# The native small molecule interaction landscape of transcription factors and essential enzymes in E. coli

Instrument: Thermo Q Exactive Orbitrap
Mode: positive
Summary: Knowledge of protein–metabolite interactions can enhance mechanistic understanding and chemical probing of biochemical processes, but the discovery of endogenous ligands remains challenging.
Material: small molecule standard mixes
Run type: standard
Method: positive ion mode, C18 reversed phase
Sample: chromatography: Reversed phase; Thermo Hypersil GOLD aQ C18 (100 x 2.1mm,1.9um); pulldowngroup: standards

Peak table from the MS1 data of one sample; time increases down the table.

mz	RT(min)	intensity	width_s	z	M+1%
177.865	0.70	4.3e4	67	-	-
269.284	0.70	4.1e4	108	-	-
332.842	0.70	3.1e4	7	-	-
219.966	0.70	3.1e4	8	-	-
206.888	0.70	3.0e4	63	-	-
294.955	0.70	2.9e4	8	-	-
424.048	0.70	2.8e4	4	-	-
265.874	0.71	8.0e4	42	-	-
179.880	0.71	6.4e4	70	-	-
341.879	0.71	3.9e4	113	-	-
226.928	0.71	3.5e4	47	-	-
354.912	0.71	3.4e4	10	-	-
334.836	0.73	2.0e5	40	-	-
284.894	0.73	2.0e5	51	-	-
318.792	0.73	1.4e5	42	-	-
309.908	0.73	1.3e5	120	-	-
278.888	0.73	1.2e5	31	-	-
192.972	0.73	1.1e5	118	-	-
296.899	0.73	8.7e4	45	-	-
379.834	0.73	7.7e4	49	-	-
286.871	0.73	6.7e4	115	-	-
336.803	0.73	6.5e4	70	-	-
207.876	0.73	6.3e4	54	-	-
191.881	0.73	4.3e4	73	-	-
213.959	0.73	4.2e4	86	-	-
164.948	0.73	3.9e4	44	-	-
452.772	0.75	5.6e4	44	-	-
262.894	0.75	5.3e4	121	-	-
333.079	0.75	4.4e4	21	-	-
206.959	0.75	3.0e4	40	-	-
223.931	0.75	2.7e4	57	-	-
276.893	0.75	2.7e4	22	-	-
388.886	0.75	2.6e4	6	-	-
230.868	0.75	2.3e4	65	-	-
262.878	0.76	2.4e5	42	-	-
208.883	0.76	2.3e5	69	-	-
258.902	0.76	1.2e5	99	-	-
254.844	0.76	8.6e4	42	-	-
201.865	0.76	7.6e4	87	-	-
349.811	0.76	7.4e4	35	-	-
